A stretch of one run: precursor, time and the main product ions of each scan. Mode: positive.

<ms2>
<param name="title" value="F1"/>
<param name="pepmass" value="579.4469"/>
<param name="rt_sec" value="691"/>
<mz>301.218 302.220 579.445</mz>
<intensity>4.9 1.3 100.0</intensity>
</ms2>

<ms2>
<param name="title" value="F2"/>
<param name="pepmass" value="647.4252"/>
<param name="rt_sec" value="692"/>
<mz>117.094 147.121 261.229 279.239 353.165 354.170 380.257 380.744 409.262 417.247 447.299 463.329 496.334 525.363 533.323 579.440 632.094 632.445 633.096 647.432</mz>
<intensity>4.6 4.5 5.3 4.7 5.6 4.6 4.6 4.5 6.0 6.8 4.4 5.2 4.5 5.5 5.7 7.0 10.5 5.5 4.3 100.0</intensity>
</ms2>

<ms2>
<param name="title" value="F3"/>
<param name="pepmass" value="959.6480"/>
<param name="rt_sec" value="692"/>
<mz>87.046 99.083 157.129 200.126 475.293 533.323 591.385 649.425 679.458 765.512 823.538 937.156 957.176 957.670 959.649</mz>
<intensity>2.9 1.5 1.5 2.7 1.6 1.9 1.4 2.1 1.4 1.7 1.7 1.5 2.2 2.4 100.0</intensity>
</ms2>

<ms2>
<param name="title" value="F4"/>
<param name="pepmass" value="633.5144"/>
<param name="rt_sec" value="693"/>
<mz>319.229 321.246 631.501 633.514</mz>
<intensity>3.1 2.9 2.6 100.0</intensity>
</ms2>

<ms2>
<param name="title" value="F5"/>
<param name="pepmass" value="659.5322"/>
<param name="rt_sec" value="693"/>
<mz>321.245 659.530</mz>
<intensity>1.3 100.0</intensity>
</ms2>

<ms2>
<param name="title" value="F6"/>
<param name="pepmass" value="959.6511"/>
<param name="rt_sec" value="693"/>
<mz>157.124 200.122 203.132 417.256 418.249 475.297 533.328 563.408 591.380 823.550 957.169 959.652</mz>
<intensity>2.1 2.8 1.8 2.9 1.8 3.5 2.7 2.1 2.0 1.9 4.5 100.0</intensity>
</ms2>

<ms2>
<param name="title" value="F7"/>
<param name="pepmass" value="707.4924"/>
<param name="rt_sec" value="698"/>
<mz>90.979 639.504 640.507 641.512</mz>
<intensity>4.4 100.0 52.4 12.0</intensity>
</ms2>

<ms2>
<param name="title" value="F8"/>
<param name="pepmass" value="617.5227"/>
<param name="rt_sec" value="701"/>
<mz>97.103 337.280 339.295 340.291 456.003 477.997 540.016 558.019 599.512 600.528 603.550 614.488 615.524 617.525</mz>
<intensity>20.8 58.3 100.0 20.1 18.4 32.1 90.8 27.2 56.3 18.0 47.5 18.8 17.1 77.3</intensity>
</ms2>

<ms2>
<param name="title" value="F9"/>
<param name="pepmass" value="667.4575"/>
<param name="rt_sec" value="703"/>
<mz>335.156 335.257 339.292 380.270 438.298 667.456</mz>
<intensity>2.9 2.6 4.2 2.6 2.4 100.0</intensity>
</ms2>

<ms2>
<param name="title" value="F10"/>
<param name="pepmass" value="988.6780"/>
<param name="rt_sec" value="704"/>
<mz>319.224 707.466 988.670</mz>
<intensity>2.8 2.8 100.0</intensity>
</ms2>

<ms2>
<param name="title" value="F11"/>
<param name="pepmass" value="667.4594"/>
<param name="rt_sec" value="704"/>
<mz>339.299 341.199 389.253 409.275 447.301 496.338 510.339 533.331 651.443 651.776 652.443 664.469 667.460</mz>
<intensity>1.9 1.9 1.5 2.4 2.0 2.2 1.6 1.4 3.1 3.2 1.8 1.4 100.0</intensity>
</ms2>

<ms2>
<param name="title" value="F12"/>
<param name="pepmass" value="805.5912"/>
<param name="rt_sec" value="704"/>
<mz>339.288 521.316 523.334 524.332 525.350 639.507 640.506 802.214 802.903 803.558 805.591</mz>
<intensity>1.4 3.1 10.6 4.5 1.5 13.7 4.6 1.4 1.4 1.8 100.0</intensity>
</ms2>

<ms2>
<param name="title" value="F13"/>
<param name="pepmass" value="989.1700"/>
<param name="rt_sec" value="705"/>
<mz>591.389 649.409 765.499 966.139 986.202 989.175</mz>
<intensity>3.0 2.4 2.5 2.4 2.2 100.0</intensity>
</ms2>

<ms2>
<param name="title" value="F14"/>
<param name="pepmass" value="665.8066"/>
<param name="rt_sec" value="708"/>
<mz>389.257 439.217 495.271 496.280 497.282 505.343 551.335 552.340 563.386 607.400 608.396 651.432 651.780 663.468</mz>
<intensity>28.5 23.0 100.0 36.2 20.8 27.7 98.1 24.9 22.2 39.5 27.1 28.8 21.9 55.3</intensity>
</ms2>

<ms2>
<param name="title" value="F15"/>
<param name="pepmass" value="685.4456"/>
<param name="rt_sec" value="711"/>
<mz>685.446</mz>
<intensity>100.0</intensity>
</ms2>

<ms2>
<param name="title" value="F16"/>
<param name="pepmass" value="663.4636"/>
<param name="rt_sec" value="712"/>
<mz>383.144 439.209 440.214 495.274 496.276 497.280 551.336 552.341 553.344 607.401 608.406 609.405 663.463</mz>
<intensity>5.5 28.8 8.1 100.0 30.4 4.6 80.1 28.2 4.6 43.2 21.7 5.1 20.8</intensity>
</ms2>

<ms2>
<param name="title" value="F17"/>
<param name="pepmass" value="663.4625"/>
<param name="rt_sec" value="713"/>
<mz>383.148 439.210 440.216 495.273 496.276 497.282 551.338 552.340 553.347 607.402 608.403 663.463</mz>
<intensity>4.8 28.9 8.9 100.0 34.7 7.3 77.1 33.0 4.5 47.5 18.2 20.6</intensity>
</ms2>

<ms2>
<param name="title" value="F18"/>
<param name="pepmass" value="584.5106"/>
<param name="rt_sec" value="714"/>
<mz>308.300 328.260 581.281 581.363 581.467 582.372 582.466 582.880 584.509</mz>
<intensity>8.5 4.2 5.1 3.6 21.9 9.2 15.1 7.9 100.0</intensity>
</ms2>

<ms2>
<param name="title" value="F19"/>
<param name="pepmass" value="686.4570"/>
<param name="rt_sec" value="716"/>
<mz>423.272 667.787 670.793 671.122 671.790 683.443 686.457</mz>
<intensity>2.0 2.1 5.4 5.3 3.2 3.2 100.0</intensity>
</ms2>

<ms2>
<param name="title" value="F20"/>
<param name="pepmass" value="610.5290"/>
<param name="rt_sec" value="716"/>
<mz>306.286 330.284 610.526</mz>
<intensity>0.9 1.1 100.0</intensity>
</ms2>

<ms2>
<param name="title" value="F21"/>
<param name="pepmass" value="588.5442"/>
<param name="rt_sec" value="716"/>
<mz>306.284 307.287 308.299 309.301 310.313 324.296 326.308 327.312 585.514</mz>
<intensity>61.0 18.7 100.0 23.6 6.3 16.3 49.9 10.2 5.9</intensity>
</ms2>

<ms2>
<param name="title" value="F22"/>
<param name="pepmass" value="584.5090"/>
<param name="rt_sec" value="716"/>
<mz>306.283 307.268 308.300 309.301 324.298 326.312 516.360 581.283 581.382 581.462 582.294 582.375 582.468 582.889 584.516</mz>
<intensity>69.5 6.2 100.0 14.4 12.6 21.8 5.3 14.8 7.6 88.3 9.9 16.3 57.1 8.3 21.5</intensity>
</ms2>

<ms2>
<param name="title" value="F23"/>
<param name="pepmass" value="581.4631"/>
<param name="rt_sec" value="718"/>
<mz>282.287 299.303 301.217 303.235 579.357 581.461</mz>
<intensity>1.3 1.7 1.8 1.6 23.0 100.0</intensity>
</ms2>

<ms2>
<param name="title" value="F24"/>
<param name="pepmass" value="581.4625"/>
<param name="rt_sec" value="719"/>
<mz>282.281 299.311 301.213 578.666 579.358 579.660 581.461</mz>
<intensity>4.4 2.5 1.3 1.6 19.7 1.6 100.0</intensity>
</ms2>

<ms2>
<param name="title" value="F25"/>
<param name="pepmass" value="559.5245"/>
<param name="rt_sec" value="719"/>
<mz>261.225 515.324 559.523</mz>
<intensity>1.1 1.2 100.0</intensity>
</ms2>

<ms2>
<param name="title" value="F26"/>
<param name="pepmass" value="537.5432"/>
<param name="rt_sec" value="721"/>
<mz>281.299 282.283 283.286 299.311 300.313 535.329</mz>
<intensity>17.5 100.0 19.2 26.5 7.0 7.0</intensity>
</ms2>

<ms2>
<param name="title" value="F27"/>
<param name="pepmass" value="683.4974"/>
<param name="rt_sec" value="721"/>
<mz>615.503 616.507 617.514</mz>
<intensity>100.0 40.8 11.4</intensity>
</ms2>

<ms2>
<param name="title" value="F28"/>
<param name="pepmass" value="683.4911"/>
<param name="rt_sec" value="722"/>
<mz>438.294 615.504 616.508 617.511 681.429</mz>
<intensity>4.1 100.0 45.2 8.6 4.5</intensity>
</ms2>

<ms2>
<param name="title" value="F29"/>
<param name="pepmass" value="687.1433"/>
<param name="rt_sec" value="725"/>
<mz>356.237 615.493 616.507 617.523 684.448 685.445 687.142</mz>
<intensity>5.1 14.3 22.3 5.1 4.3 11.5 100.0</intensity>
</ms2>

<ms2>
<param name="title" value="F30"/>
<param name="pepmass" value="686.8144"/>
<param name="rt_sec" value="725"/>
<mz>615.501 683.445 684.448 686.809</mz>
<intensity>11.1 6.4 7.2 100.0</intensity>
</ms2>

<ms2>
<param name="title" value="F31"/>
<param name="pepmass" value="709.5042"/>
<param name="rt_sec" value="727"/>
<mz>641.520 642.521 643.537 705.811 706.141</mz>
<intensity>100.0 39.6 10.2 4.2 6.1</intensity>
</ms2>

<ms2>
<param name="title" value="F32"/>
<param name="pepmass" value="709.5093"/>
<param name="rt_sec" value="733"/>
<mz>641.418 641.518 642.524 643.531 705.806 706.145 706.485 706.823 707.489</mz>
<intensity>4.2 100.0 40.4 6.7 18.4 25.2 34.8 7.6 5.2</intensity>
</ms2>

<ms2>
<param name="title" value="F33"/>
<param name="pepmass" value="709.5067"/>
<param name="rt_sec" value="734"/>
<mz>641.520 642.523 643.524 705.807 706.144 706.482 706.810 707.154 707.500</mz>
<intensity>100.0 54.8 7.6 20.4 23.7 33.1 15.0 9.3 8.3</intensity>
</ms2>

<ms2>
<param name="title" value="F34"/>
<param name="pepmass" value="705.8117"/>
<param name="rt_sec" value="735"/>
<mz>423.767 475.297 641.517 642.524 643.524 690.140 690.471 705.809</mz>
<intensity>4.1 3.9 61.4 20.8 4.5 7.4 4.8 100.0</intensity>
</ms2>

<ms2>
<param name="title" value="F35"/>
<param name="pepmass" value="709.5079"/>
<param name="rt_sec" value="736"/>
<mz>607.402 641.518 642.523 690.469 690.804 705.471 705.744 705.806 706.149 706.485 706.821 707.156 707.494 707.575</mz>
<intensity>6.5 73.9 39.2 8.2 4.6 7.9 6.3 64.9 90.5 100.0 53.8 25.0 13.8 5.4</intensity>
</ms2>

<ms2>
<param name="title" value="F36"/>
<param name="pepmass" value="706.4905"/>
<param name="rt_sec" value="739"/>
<mz>467.318 641.521 642.524 690.802 706.489</mz>
<intensity>2.2 39.2 13.8 2.7 100.0</intensity>
</ms2>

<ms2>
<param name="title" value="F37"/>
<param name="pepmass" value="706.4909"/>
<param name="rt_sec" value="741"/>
<mz>467.314 607.398 612.421 641.517 642.517 690.474 706.490</mz>
<intensity>2.3 2.8 2.7 18.1 5.7 2.5 100.0</intensity>
</ms2>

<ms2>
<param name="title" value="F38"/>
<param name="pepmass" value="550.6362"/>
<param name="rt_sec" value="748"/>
<mz>549.355 550.634</mz>
<intensity>6.0 100.0</intensity>
</ms2>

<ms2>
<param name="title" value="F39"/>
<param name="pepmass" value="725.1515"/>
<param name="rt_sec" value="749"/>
<mz>591.379 685.439 686.436 706.143 706.490 709.478 709.818 721.486 725.153</mz>
<intensity>5.4 5.8 5.3 5.5 5.8 7.8 7.7 4.2 100.0</intensity>
</ms2>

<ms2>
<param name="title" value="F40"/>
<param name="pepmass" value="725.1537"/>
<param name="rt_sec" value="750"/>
<mz>423.252 685.444 706.481 709.825 710.153 725.152</mz>
<intensity>4.8 7.4 7.0 5.4 4.1 100.0</intensity>
</ms2>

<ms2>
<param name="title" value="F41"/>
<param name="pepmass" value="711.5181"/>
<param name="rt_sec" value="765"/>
<mz>90.970 327.225 643.530 644.538 645.535</mz>
<intensity>4.2 5.7 100.0 48.9 11.7</intensity>
</ms2>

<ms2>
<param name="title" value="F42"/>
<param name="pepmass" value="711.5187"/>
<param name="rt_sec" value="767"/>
<mz>90.979 643.531 644.536 645.532</mz>
<intensity>4.1 100.0 48.3 9.3</intensity>
</ms2>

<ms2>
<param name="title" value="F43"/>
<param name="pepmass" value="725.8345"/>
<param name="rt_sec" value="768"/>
<mz>409.265 685.437 725.833</mz>
<intensity>2.9 5.6 100.0</intensity>
</ms2>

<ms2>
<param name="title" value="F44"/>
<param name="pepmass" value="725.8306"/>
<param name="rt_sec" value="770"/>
<mz>467.304 685.444 725.833</mz>
<intensity>3.5 6.1 100.0</intensity>
</ms2>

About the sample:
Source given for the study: food metagenome
Mass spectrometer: maXis
Material: food
Extract: ethanol-water
Method: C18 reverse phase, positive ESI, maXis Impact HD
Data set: GFOP - Food - Plate1-26;28
